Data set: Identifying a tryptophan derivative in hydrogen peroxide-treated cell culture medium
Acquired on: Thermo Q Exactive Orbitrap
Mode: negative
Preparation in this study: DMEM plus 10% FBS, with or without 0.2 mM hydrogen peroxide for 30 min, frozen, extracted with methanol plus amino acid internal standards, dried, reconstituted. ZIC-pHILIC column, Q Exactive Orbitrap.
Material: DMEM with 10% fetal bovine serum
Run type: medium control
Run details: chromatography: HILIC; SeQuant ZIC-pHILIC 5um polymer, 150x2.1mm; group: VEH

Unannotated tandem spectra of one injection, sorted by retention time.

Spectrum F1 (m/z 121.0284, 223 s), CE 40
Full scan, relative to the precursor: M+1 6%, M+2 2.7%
64.986	71
79.282	73
121.028	999

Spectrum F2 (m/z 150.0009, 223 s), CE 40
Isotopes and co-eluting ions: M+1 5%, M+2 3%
52.877	38
88.519	33
150.001	999

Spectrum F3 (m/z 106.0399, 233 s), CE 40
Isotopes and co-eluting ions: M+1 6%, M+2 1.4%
51.765	45
56.460	47
60.588	55
64.018	219
65.013	158
67.760	55
84.198	51
88.807	48
100.564	51
106.040	999

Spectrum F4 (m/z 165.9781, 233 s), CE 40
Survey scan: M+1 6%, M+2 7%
57.974	121
79.956	75
81.087	20
125.911	22
133.885	23
134.006	166
157.131	29
165.978	999

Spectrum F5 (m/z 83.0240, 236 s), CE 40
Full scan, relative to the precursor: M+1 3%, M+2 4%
51.022	236
51.703	237
56.568	300
57.471	223
57.936	238
83.024	999

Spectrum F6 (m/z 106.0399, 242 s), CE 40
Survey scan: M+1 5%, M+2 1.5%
61.542	40
65.013	999
66.009	125
88.917	36

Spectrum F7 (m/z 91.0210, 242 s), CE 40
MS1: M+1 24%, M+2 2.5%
50.002	84
59.966	161
74.990	999
75.961	190
89.110	43
91.021	105

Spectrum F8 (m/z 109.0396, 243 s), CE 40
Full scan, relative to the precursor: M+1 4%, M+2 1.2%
51.915	162
56.018	175
67.029	999
82.029	199
109.039	358

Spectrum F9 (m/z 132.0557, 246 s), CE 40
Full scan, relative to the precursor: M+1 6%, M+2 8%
51.026	227
67.029	700
91.029	999
132.056	520

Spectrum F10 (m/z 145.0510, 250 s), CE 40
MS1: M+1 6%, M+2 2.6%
97.503	357
100.564	316
111.569	358
114.033	339
116.980	374
118.040	999
124.210	297

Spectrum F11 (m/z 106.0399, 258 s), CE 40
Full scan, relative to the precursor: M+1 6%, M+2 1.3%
51.309	32
62.327	29
65.013	999
66.009	75
69.749	31
75.679	34
78.887	33
81.386	35
88.389	36

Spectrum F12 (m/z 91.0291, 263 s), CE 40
50.003	175
59.966	153
74.990	999
75.961	206
91.029	197

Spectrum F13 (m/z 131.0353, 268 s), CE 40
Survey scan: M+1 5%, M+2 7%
60.092	233
65.013	385
89.013	749
123.859	209
131.036	999

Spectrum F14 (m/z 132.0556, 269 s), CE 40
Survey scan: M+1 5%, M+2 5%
50.631	596
51.627	762
56.567	732
57.586	673
65.013	999
68.949	658
78.375	682
100.564	798
106.040	952

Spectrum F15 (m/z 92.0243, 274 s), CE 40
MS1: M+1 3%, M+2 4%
65.013	999
70.257	480
78.292	463

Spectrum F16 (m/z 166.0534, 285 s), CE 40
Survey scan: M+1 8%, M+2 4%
50.881	95
56.568	101
62.680	93
65.395	90
73.485	84
79.956	692
88.896	89
100.566	116
148.756	90
166.054	999

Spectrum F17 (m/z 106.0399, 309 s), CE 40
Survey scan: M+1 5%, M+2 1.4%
64.018	196
65.013	208
90.124	39
106.040	999

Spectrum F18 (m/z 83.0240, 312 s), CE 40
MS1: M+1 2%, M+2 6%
51.360	276
83.024	999

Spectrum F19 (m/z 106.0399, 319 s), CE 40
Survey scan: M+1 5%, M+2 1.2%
53.737	44
55.276	41
56.568	39
56.752	38
65.013	999
66.008	79
69.837	46
98.143	45

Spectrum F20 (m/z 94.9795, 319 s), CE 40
57.942	36
76.969	999
78.292	40
85.843	32
94.979	483

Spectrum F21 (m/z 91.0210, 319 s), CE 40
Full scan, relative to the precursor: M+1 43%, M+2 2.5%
50.002	87
59.966	215
74.990	999
75.961	128
91.021	104

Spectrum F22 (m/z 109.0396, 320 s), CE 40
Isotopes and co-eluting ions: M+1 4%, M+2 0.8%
54.402	131
57.519	155
67.029	999
82.028	189
86.793	162
88.387	158
109.039	409

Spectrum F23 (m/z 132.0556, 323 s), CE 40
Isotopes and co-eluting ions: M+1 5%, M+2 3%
67.029	999
123.205	413
132.055	383

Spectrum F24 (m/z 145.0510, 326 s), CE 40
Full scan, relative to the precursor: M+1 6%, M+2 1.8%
57.360	365
61.621	434
64.644	408
74.992	426
85.591	380
88.637	386
118.040	999
145.050	449

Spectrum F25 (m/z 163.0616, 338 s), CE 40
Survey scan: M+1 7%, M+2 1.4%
82.040	217
121.041	205
121.051	999
157.130	285
163.061	280

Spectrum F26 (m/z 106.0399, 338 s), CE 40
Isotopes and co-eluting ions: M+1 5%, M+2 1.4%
65.013	999
66.009	84
66.563	36

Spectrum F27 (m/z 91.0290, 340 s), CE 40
50.002	138
51.950	96
59.966	106
74.990	999
75.961	187
91.029	258

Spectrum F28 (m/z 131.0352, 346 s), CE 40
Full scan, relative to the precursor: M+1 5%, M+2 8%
62.073	195
65.013	210
89.013	624
131.035	999

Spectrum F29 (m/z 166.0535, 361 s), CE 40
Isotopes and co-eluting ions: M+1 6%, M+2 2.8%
56.971	96
73.062	102
79.956	677
98.110	120
166.054	999

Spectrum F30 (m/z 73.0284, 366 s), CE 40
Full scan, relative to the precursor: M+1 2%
50.404	783
54.200	999
65.048	772

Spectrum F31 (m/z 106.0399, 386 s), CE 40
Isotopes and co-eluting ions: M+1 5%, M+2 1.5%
62.922	43
64.018	139
65.013	182
106.040	999

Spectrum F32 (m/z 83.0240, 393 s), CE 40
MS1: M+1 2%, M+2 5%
80.355	453
83.024	999

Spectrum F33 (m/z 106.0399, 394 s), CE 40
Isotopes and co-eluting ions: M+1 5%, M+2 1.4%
54.786	103
62.150	107
64.144	102
65.013	999
66.009	112
69.966	113

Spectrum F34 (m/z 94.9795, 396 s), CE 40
76.969	999
88.386	18
94.980	457

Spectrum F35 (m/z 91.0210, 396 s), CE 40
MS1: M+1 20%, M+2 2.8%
56.087	81
59.966	131
64.047	75
74.990	999
75.961	105
88.940	87

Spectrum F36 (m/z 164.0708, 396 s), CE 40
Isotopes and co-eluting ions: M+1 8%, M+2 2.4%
59.016	125
72.008	383
147.044	999
164.071	603

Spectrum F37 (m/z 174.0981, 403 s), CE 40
55.898	99
75.012	214
120.045	94
156.075	999
174.098	546

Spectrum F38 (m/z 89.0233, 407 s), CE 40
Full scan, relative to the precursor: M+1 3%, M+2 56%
85.839	419
89.023	999

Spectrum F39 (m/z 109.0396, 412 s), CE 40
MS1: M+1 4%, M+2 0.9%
58.021	227
58.029	249
64.997	241
67.029	999
97.111	215
109.039	505

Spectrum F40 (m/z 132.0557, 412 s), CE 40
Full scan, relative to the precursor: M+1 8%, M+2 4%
50.413	846
51.309	999
63.066	872
67.029	838
69.507	800
111.581	817
123.055	840
128.368	741
